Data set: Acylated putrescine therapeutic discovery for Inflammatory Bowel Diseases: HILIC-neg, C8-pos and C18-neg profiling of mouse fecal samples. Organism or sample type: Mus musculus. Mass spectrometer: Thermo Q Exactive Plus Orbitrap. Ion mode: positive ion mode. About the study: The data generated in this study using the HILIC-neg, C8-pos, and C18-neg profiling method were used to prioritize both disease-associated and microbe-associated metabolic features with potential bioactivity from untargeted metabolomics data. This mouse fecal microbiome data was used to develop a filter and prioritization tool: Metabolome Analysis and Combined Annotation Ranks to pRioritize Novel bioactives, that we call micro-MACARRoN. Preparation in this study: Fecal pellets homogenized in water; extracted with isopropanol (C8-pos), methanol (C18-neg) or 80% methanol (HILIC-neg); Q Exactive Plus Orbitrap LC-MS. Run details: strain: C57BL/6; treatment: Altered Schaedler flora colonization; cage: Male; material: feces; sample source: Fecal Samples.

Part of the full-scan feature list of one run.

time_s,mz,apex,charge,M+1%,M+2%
226,536.325,3.2e5,-,-,-
226,514.292,2.8e5,-,-,-
226,283.190,2.7e5,-,-,-
226,622.234,2.7e5,-,-,-
226,657.662,2.8e5,-,-,-
227,414.321,9.8e5,1,24,-
227,672.337,6.7e5,3,125,-
227,227.201,4.4e5,-,-,-
227,380.225,3.4e5,1,36,-
227,227.164,3.2e5,-,-,-
227,398.275,2.9e5,-,-,-
227,701.688,2.8e5,3,100,-
227,555.282,2.4e5,-,-,-
227,323.222,3.3e5,-,-,-
227,359.327,4.6e5,-,-,-
227,563.339,3.2e5,1,29,-
227,906.498,3.1e5,1,57,-
227,506.296,2.4e5,-,-,-
227,643.318,2.3e5,3,81,-
228,408.311,7.3e5,1,25,-
228,332.290,6.6e5,1,18,-
228,506.279,5.6e5,1,22,-
228,371.241,4.9e5,-,-,-
228,570.385,3.3e5,1,38,-
228,374.200,2.3e5,-,-,-
228,342.264,1.1e6,-,-,-
228,366.264,6.6e5,1,28,-
228,253.180,5.8e5,-,-,-
228,243.195,5.7e5,-,-,-
228,242.284,4.5e5,-,-,-
228,285.206,3.4e5,-,-,-
228,531.330,3.1e5,1,44,-
228,642.986,2.6e5,-,-,-
228,281.211,2.4e5,-,-,-
229,243.159,3.9e5,-,-,-
229,225.149,3.4e5,-,-,-
229,423.274,2.9e5,-,-,-
229,241.180,2.6e5,-,-,-
229,289.180,6.0e5,1,20,-
229,544.294,5.9e5,1,25,-
229,318.300,5.1e5,1,23,-
229,329.172,3.7e5,1,29,-
229,307.190,3.0e5,-,-,-
229,316.285,2.8e5,-,-,-
229,415.211,2.6e5,-,-,-
229,482.330,2.6e5,1,34,-
229,343.268,2.4e5,-,-,-
229,470.259,2.3e5,-,-,-
229,744.370,4.0e5,3,128,-
230,363.301,6.6e5,1,27,-
230,577.356,3.5e5,-,-,-
230,639.075,2.5e5,-,-,-
230,616.427,1.3e6,1,32,8
230,256.300,5.1e5,1,21,-
230,564.321,8.8e5,1,29,-
230,551.323,4.4e5,1,38,-
230,466.353,4.4e5,1,28,-
230,442.316,3.9e5,-,-,-
230,301.285,3.2e5,-,-,-
230,237.185,3.1e5,-,-,-
230,239.162,1.3e6,1,14,-
230,424.306,6.0e5,1,28,-
230,454.316,5.5e5,-,-,-
230,617.062,3.0e5,-,-,-
230,616.811,3.0e5,2,90,-
230,429.261,2.5e5,-,-,-
231,660.453,8.8e5,1,34,-
231,704.479,5.2e5,1,39,-
231,603.318,3.3e5,1,41,-
231,299.162,3.0e5,-,-,-
231,373.274,1.3e6,1,25,-
231,555.310,1.3e6,1,37,-
231,774.383,9.2e5,2,89,-
231,644.359,4.5e5,1,50,-
231,405.283,4.4e5,2,36,-
231,511.304,4.2e5,1,39,-
231,383.269,3.1e5,2,47,-
231,347.306,2.9e5,-,-,-
231,748.506,2.5e5,1,40,-
231,308.222,2.5e5,-,-,-
232,272.222,9.5e5,-,-,-
232,355.263,5.7e5,1,28,-
232,416.337,5.5e5,-,-,-
232,365.316,2.9e5,-,-,-
232,440.337,2.9e5,-,-,-
232,670.836,2.8e5,2,97,-
232,254.211,1.3e6,-,-,-
232,386.290,1.1e6,1,21,-
232,385.343,8.2e5,1,25,-
232,427.296,3.5e5,2,42,-
232,290.269,4.9e5,-,-,-
232,417.338,2.9e5,1,29,-
232,409.256,2.9e5,-,-,-
232,449.309,2.4e5,-,-,-
232,671.087,2.3e5,-,-,-
232,312.194,2.8e5,-,-,-
232,693.100,2.3e5,-,-,-
233,550.341,6.0e5,1,35,-
233,407.325,2.6e5,-,-,-
233,563.323,2.4e5,-,-,-
233,305.280,2.3e5,-,-,-
233,444.296,5.6e5,1,27,-
233,332.289,5.5e5,1,21,-
233,473.326,2.4e5,-,-,-
233,310.235,1.1e6,1,18,-
233,628.427,3.4e5,-,-,-
233,278.209,2.6e5,-,-,-
234,882.433,3.8e5,2,78,-
234,513.319,1.3e6,1,31,-
234,579.318,6.2e5,1,37,-
234,346.295,4.0e5,-,-,-
234,269.172,3.9e5,-,-,-
234,526.247,3.7e5,1,33,-
234,455.316,2.7e5,-,-,-
234,471.309,2.6e5,-,-,-
234,357.240,9.7e5,1,22,-
234,410.290,8.2e5,1,25,-
234,372.347,5.6e5,-,-,-
234,403.294,4.9e5,1,32,-
234,352.285,4.5e5,1,25,-
234,425.337,3.8e5,1,32,-
234,261.221,3.6e5,-,-,-
234,301.293,3.5e5,-,-,-
234,273.256,2.8e5,-,-,-
235,689.347,3.3e5,1,51,-
235,327.078,1.0e6,-,-,-
235,674.469,9.3e5,1,38,12
235,517.331,5.1e5,1,37,-
235,356.279,4.5e5,-,-,-
235,444.332,3.8e5,1,27,-
235,256.191,3.1e5,-,-,-
235,288.253,2.5e5,-,-,-
236,268.227,3.6e5,-,-,-
236,464.283,2.9e5,-,-,-
236,322.236,2.3e5,-,-,-
236,718.495,7.0e5,1,41,-
236,762.521,3.1e5,1,41,-
236,546.310,1.2e6,1,33,-
236,390.277,4.6e5,2,50,-
236,365.278,1.2e6,1,22,-
236,412.291,5.9e5,2,49,-
236,666.333,3.4e5,-,-,-
236,270.243,2.5e5,-,-,-
236,333.205,2.4e5,-,-,-
237,387.193,6.7e5,1,21,-
237,434.304,5.4e5,2,46,-
237,409.175,3.6e5,1,20,-
237,240.232,3.6e5,-,-,-
237,483.309,5.4e5,1,32,-
237,270.207,4.1e5,-,-,-
237,663.956,2.9e5,-,-,-
237,461.930,1.0e6,1,12,82
237,575.326,4.5e5,1,35,-
237,478.330,2.5e5,2,73,-
237,451.909,1.1e6,1,10,27
237,665.953,5.7e5,1,27,78
237,468.844,3.3e5,-,-,-
237,882.752,2.4e5,-,-,-
237,884.749,2.3e5,-,-,-
238,459.934,5.0e5,-,-,-
238,313.237,4.4e5,-,-,-
238,702.408,3.4e5,1,48,-
238,465.925,3.1e5,-,-,-
238,470.842,2.4e5,-,-,-
238,669.947,2.3e5,-,-,-
238,587.287,4.2e5,1,37,-
238,234.162,2.5e5,-,-,-
239,453.369,8.0e5,1,35,-
239,230.211,4.2e5,-,-,-
239,412.306,3.3e5,-,-,-
239,257.175,2.3e5,-,-,-
239,439.353,6.8e5,1,28,-
239,286.238,4.3e5,-,-,-
239,308.220,2.6e5,-,-,-
240,269.211,2.3e5,-,-,-
240,235.169,1.4e6,1,16,-
240,946.529,1.3e6,1,61,19
240,295.227,7.3e5,1,19,-
240,327.253,5.6e5,1,17,-
240,408.395,4.3e5,1,30,-
240,733.514,3.1e5,1,27,-
240,493.281,2.8e5,-,-,-
240,335.219,8.0e5,1,18,-
240,330.264,6.3e5,1,19,-
241,525.307,3.2e5,1,40,-
241,388.772,2.3e5,2,50,-
241,367.246,8.6e5,1,22,-
241,419.299,6.9e5,2,47,-
241,732.511,6.7e5,-,-,-
241,397.285,5.7e5,2,44,-
241,776.537,3.2e5,1,39,-
241,254.248,2.3e5,-,-,-
241,410.324,1.1e6,1,28,-
241,392.315,1.1e6,1,29,-
241,441.312,8.8e5,2,49,-
241,388.342,8.7e5,1,25,-
241,238.144,8.5e5,1,19,-
241,357.279,8.5e5,1,27,-
241,463.325,8.3e5,2,53,-
241,402.231,5.9e5,-,-,-
241,485.338,5.0e5,2,51,-
241,331.188,4.0e5,1,26,-
241,399.272,3.6e5,1,17,-
241,507.351,3.0e5,-,-,-
241,398.327,4.6e5,-,-,-
241,291.195,4.0e5,1,25,-
241,376.982,3.6e5,-,-,-
242,458.348,4.8e5,1,37,-
242,344.316,4.6e5,1,30,-
242,374.985,2.4e5,-,-,-
242,364.284,2.4e5,-,-,-
242,346.331,3.8e5,1,24,-
242,358.295,3.2e5,-,-,-
242,391.246,5.0e5,-,-,-
243,394.295,6.0e5,1,26,-
243,306.204,3.6e5,-,-,-
243,313.143,3.3e5,1,22,-
243,508.273,3.1e5,1,28,-
243,351.253,6.4e5,1,28,-
243,409.342,4.4e5,1,32,-
243,297.082,3.3e5,-,-,-
244,242.284,8.7e5,1,19,-
244,223.064,5.9e5,-,-,-
244,406.293,3.6e5,1,28,-
244,271.190,3.3e5,1,20,-
244,256.227,9.3e5,1,18,-
244,408.309,9.0e5,1,28,-
244,647.510,7.5e5,1,38,-
244,438.319,7.4e5,1,31,-
244,517.350,5.2e5,-,-,-
244,285.226,3.8e5,-,-,-
244,337.075,2.4e5,-,-,-
244,315.195,3.4e5,-,-,-
244,426.321,3.1e5,-,-,-
244,702.408,3.7e5,1,37,-
245,444.368,3.0e5,1,30,22
245,450.358,1.2e6,1,27,-
245,548.326,7.4e5,1,27,-
245,352.321,6.9e5,1,26,-
245,415.321,4.5e5,1,30,-
245,464.359,3.5e5,1,29,-
245,507.378,3.0e5,-,-,-
245,294.241,2.9e5,1,20,-
245,228.269,1.0e6,-,-,-
245,376.306,7.1e5,1,24,-
245,420.332,6.2e5,1,25,-
245,386.327,5.4e5,-,-,-
245,332.279,3.3e5,-,-,-
245,424.342,3.3e5,-,-,-
245,251.201,2.7e5,-,-,-
245,293.211,7.9e5,1,21,-
245,275.201,3.3e5,-,-,-
246,404.337,2.9e5,1,25,-
246,373.767,1.0e6,2,40,-
246,448.319,1.0e6,2,52,-
246,382.280,9.6e5,2,38,-
246,404.293,6.3e5,2,46,-
246,321.149,4.0e5,1,19,-
246,343.132,3.6e5,-,-,-
246,790.553,3.6e5,1,48,17
246,536.372,3.5e5,2,56,-
246,244.227,3.3e5,-,-,-
246,350.306,3.3e5,1,26,-
246,395.780,3.3e5,2,49,-
246,660.340,3.0e5,1,41,-
246,369.262,2.7e5,-,-,-
247,310.201,1.4e6,1,17,-
247,426.307,9.1e5,2,52,-
247,492.346,9.0e5,2,51,-
247,393.261,6.5e5,1,24,-
247,269.248,5.2e5,1,20,-
247,834.579,2.4e5,1,41,-
247,338.267,2.4e5,1,26,-
247,514.359,5.5e5,2,70,-
247,353.268,4.7e5,1,23,-
247,247.169,2.5e5,-,-,-
247,470.333,9.8e5,2,56,-
247,298.347,4.0e5,1,20,-
247,302.269,3.8e5,1,20,-
248,329.325,1.0e6,-,-,-
248,414.321,4.1e5,-,-,-
248,280.264,3.8e5,1,18,-
248,222.183,3.1e5,-,-,-
248,495.309,2.5e5,1,45,-
248,324.251,6.6e5,1,19,-
248,273.185,6.3e5,1,23,-
249,384.311,3.2e5,-,-,-
249,271.227,2.4e5,-,-,-
249,285.242,6.6e5,1,20,-
249,440.304,2.6e5,2,63,-
249,368.316,9.8e5,1,26,-
249,390.298,8.3e5,1,23,-
250,423.358,2.5e5,1,40,-
250,241.216,3.0e5,-,-,-
251,320.256,9.6e5,1,19,-
251,599.573,2.7e5,1,42,-
252,298.274,9.5e5,-,-,-
252,564.394,3.3e5,-,-,-
252,459.357,3.0e5,1,34,-
252,477.340,1.1e6,1,16,-
252,402.788,1.0e6,1,13,-
252,467.385,3.2e5,-,-,-
252,286.209,3.1e5,-,-,-
252,367.332,2.3e5,1,31,-
252,499.354,1.1e6,2,52,-
252,565.393,4.2e5,2,57,-
252,267.195,4.2e5,1,18,-
253,804.568,1.3e6,1,45,-
253,455.327,1.1e6,2,56,-
253,521.367,9.1e5,2,54,-
253,306.204,5.0e5,1,18,-
253,307.188,2.3e5,-,-,-
253,315.264,2.3e5,-,-,-
253,433.314,8.9e5,2,48,-
253,543.380,6.9e5,2,54,-
253,477.842,6.8e5,-,-,-
253,278.220,6.8e5,-,-,-
253,403.290,4.5e5,2,30,-
253,301.249,3.5e5,-,-,-
253,326.269,2.4e5,-,-,-
253,528.411,2.3e5,1,33,-
253,946.529,9.5e5,1,57,22
254,422.326,1.1e6,1,28,-
254,247.227,5.1e5,-,-,-
254,291.253,4.2e5,1,19,-
254,308.279,3.1e5,1,17,-
254,293.175,2.6e5,-,-,-
254,275.222,1.3e6,1,17,-
254,510.286,5.0e5,1,31,-
254,400.281,2.6e5,-,-,-
255,273.206,6.0e5,1,18,-
255,329.211,3.5e5,-,-,-
255,253.216,4.3e5,-,-,-
255,502.316,5.6e5,1,34,-
255,485.290,4.2e5,1,33,-
256,393.307,3.9e5,1,24,-
256,371.326,1.2e6,1,24,-
256,335.165,1.0e6,1,23,-
256,367.246,4.0e5,1,18,-
256,357.147,6.7e5,1,20,-
257,342.337,9.5e5,1,25,-
257,366.300,6.3e5,1,29,-
257,388.282,3.8e5,1,24,-
257,255.279,3.0e5,-,-,-
257,469.325,3.0e5,2,49,-
257,504.320,2.3e5,1,33,-
258,437.374,1.4e6,1,30,6
258,459.356,6.5e5,1,26,-
258,309.203,4.4e5,-,-,-
258,468.389,3.0e5,1,24,-
258,451.389,2.4e5,1,33,-
258,296.199,2.3e5,-,-,-
258,346.271,6.4e5,1,25,-
258,493.307,6.1e5,1,31,-
258,230.248,3.9e5,-,-,-
258,537.460,3.5e5,1,29,-
258,310.310,3.3e5,1,27,-
258,318.264,3.0e5,-,-,-
259,467.384,4.8e5,-,-,-
259,396.280,1.0e6,-,-,-
259,403.233,4.5e5,1,30,-
259,400.305,2.3e5,-,-,-
259,425.215,2.5e5,-,-,-
259,432.310,2.4e5,-,-,-
259,532.384,2.3e5,1,33,-
260,287.221,1.1e6,-,-,-
260,319.224,1.0e6,-,-,-
260,550.388,1.0e6,2,58,-
260,280.235,1.0e6,-,-,-
260,373.295,8.2e5,1,23,-
260,404.337,4.2e5,1,22,-
260,594.413,4.0e5,2,76,-
260,255.232,1.3e6,1,19,-
260,284.331,1.2e6,1,22,-
260,390.321,1.1e6,-,-,-
260,237.221,7.7e5,1,18,-
260,484.850,7.5e5,2,32,-
260,572.400,7.0e5,2,62,-
260,374.363,7.0e5,1,24,-
260,506.863,6.7e5,1,14,-
260,483.308,3.2e5,1,32,-
260,334.271,2.6e5,-,-,-
260,529.377,2.6e5,2,33,-
260,312.290,2.6e5,-,-,-
260,528.374,1.1e6,2,58,-
260,374.343,4.6e5,1,26,-
260,462.836,4.5e5,2,43,-
260,862.610,5.7e5,1,48,-
260,419.243,4.8e5,1,30,-
260,268.227,2.8e5,-,-,-
260,270.243,2.6e5,-,-,-
261,506.361,1.3e6,1,18,-
261,484.348,1.2e6,1,20,-
261,462.335,9.3e5,1,21,-
261,431.808,5.0e5,1,19,-
261,368.259,4.1e5,-,-,-
261,386.326,4.0e5,1,29,-
261,391.325,2.7e5,-,-,-
261,437.349,1.3e6,1,26,-
261,624.913,2.4e5,2,61,-
